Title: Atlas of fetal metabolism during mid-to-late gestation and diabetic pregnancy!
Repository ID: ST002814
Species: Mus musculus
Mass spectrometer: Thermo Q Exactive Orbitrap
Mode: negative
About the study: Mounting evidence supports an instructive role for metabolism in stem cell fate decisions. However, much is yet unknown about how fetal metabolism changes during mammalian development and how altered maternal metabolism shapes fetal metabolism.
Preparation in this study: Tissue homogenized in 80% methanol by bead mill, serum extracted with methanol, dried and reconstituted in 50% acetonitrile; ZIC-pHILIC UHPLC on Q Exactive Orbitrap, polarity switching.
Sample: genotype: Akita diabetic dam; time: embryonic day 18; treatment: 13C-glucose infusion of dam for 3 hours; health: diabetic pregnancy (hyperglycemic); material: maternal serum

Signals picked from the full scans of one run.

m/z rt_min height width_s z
396.8492 19.55 2.7e4 79 -
343.8680 19.55 2.0e4 111 -
437.8226 19.60 2.9e4 111 -
100.9731 19.60 2.2e4 57 -
182.8994 19.66 5.6e4 36 -
280.8813 19.66 2.5e4 151 -
94.9681 19.66 1.9e4 96 -
184.8954 19.66 1.8e4 29 -
335.8809 19.73 1.7e4 90 -
300.9155 19.78 3.8e4 118 -
464.8084 19.78 3.6e4 136 -
393.9552 19.78 2.3e4 168 -
102.0262 19.78 1.5e4 376 -
342.8714 19.85 2.7e4 244 -
480.7830 19.90 2.1e4 93 -
94.9820 19.90 1.8e4 90 -
184.9884 19.96 3.2e4 46 -
184.9281 19.96 1.8e4 129 -
146.9644 19.96 1.7e4 125 -
100.9953 19.96 1.6e4 71 -
316.8907 20.02 3.1e4 234 -
514.7692 20.02 1.6e4 64 -
453.7971 20.02 1.6e4 133 -
234.9437 20.08 5.2e4 251 -
442.8280 20.14 3.1e4 147 -
358.8455 20.14 2.4e4 107 -
260.9227 20.14 2.3e4 248 -
332.8659 20.14 1.8e4 93 -
408.8061 20.14 1.5e4 64 -
182.8990 20.20 7.8e4 21 -
250.9177 20.20 3.0e4 107 -
184.8949 20.20 2.6e4 18 -
458.8030 20.20 2.0e4 79 -
174.9165 20.26 2.9e4 103 -
240.8888 20.26 2.9e4 197 -
327.9838 20.26 2.8e4 143 -
306.0021 20.26 1.5e4 117 -
182.8960 20.38 1.0e5 18 -
392.8328 20.38 4.2e4 96 -
536.7806 20.38 2.3e4 96 -
